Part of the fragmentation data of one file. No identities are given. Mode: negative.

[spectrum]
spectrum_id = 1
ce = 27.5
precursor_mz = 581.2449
59.013	74.5
71.013	65.6
75.008	8.8
85.028	19.8
87.008	13.7
89.023	62.5
96.959	8.0
101.023	33.5
113.023	20.0
119.034	23.7
137.024	9.2
179.055	10.6
215.034	9.0
256.039	20.5
257.045	100.0
258.048	8.5
419.099	51.3
420.101	8.6

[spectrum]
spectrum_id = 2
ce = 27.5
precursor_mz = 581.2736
57.078	8.7
59.012	100.0
61.987	17.8
71.013	21.5
73.028	13.9
85.028	20.7
89.023	11.3
93.033	26.5
96.959	14.2
101.023	18.9
135.044	26.9
173.045	40.0
191.055	83.7
233.080	8.7
253.092	16.6
309.206	30.2
384.902	8.6
581.280	12.5

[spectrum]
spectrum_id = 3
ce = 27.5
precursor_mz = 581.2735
59.013	72.3
61.987	15.5
71.013	18.2
85.028	15.8
87.008	9.7
89.023	9.2
93.033	34.2
96.959	29.5
101.023	11.6
109.028	9.2
135.044	21.4
137.023	9.9
173.045	48.3
191.055	100.0
192.058	9.8
233.081	17.6
309.208	13.8
563.211	9.8

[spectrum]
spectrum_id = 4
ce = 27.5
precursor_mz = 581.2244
59.013	22.2
116.927	9.3
137.024	5.4
151.039	4.3
163.039	4.6
175.039	15.5
180.042	8.4
189.056	6.5
190.063	20.0
191.070	14.6
193.050	7.1
194.058	6.0
205.086	16.7
207.066	6.9
208.074	11.0
329.140	7.0
389.161	100.0
390.164	12.2

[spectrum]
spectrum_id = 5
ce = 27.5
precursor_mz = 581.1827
59.013	13.1
78.958	100.0
99.925	11.0
115.920	36.8
116.927	30.8
152.995	20.7
171.006	11.2
172.954	8.2
179.891	35.4
180.900	26.0
196.894	49.2
235.918	8.3
236.926	25.2
281.249	56.7
282.252	26.9
506.324	10.5
507.329	9.6
581.182	51.0

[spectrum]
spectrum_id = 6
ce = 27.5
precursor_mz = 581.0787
59.013	60.0
71.013	36.2
85.028	16.9
89.023	15.5
101.023	16.8
139.003	18.0
154.998	100.0
166.998	15.9
180.977	15.0
191.056	12.9
194.993	14.3
287.020	20.6
315.015	46.8
332.017	15.8
521.332	39.3
537.087	23.9
537.295	17.4
550.144	14.2

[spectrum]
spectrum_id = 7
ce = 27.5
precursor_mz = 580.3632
59.013	20.3
61.987	6.7
78.958	24.0
96.959	9.1
152.995	4.4
224.069	7.3
281.248	100.0
282.252	8.6
506.325	55.8
507.329	7.4

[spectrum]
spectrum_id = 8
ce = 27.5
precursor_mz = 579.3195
59.013	28.9
71.013	14.6
89.023	9.5
93.033	9.2
111.019	9.7
119.049	8.2
134.060	17.2
136.076	8.0
146.060	10.2
157.134	16.2
166.026	10.4
180.066	26.1
181.050	11.6
266.119	13.8
327.135	15.1
398.246	8.0
417.155	13.9
579.318	100.0

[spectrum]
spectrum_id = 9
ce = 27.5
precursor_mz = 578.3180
61.987	100.0
96.959	5.6
279.233	5.6
280.236	9.2
281.239	5.5

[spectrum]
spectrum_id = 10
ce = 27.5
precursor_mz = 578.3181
59.013	18.9
71.013	4.9
74.023	100.0
85.028	4.1
101.023	4.6
135.044	6.2
342.237	6.1
534.328	67.3
535.330	9.7

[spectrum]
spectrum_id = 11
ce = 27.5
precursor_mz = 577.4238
277.217	100.0
278.221	10.9
577.424	35.3

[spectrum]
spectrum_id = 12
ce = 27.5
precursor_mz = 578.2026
59.013	27.4
67.018	11.6
71.013	8.8
91.054	8.3
109.028	28.7
135.044	81.5
153.055	20.7
177.055	8.4
191.055	9.0
196.061	17.3
227.071	25.1
243.066	42.7
312.089	13.1
314.104	100.0
315.108	10.0
424.140	62.7
425.143	9.8
578.205	18.2

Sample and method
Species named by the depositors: Morus alba
Acquired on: Q Exactive
Study: Reference metabolome of Morus alba, several tissues, redundant spectra removed
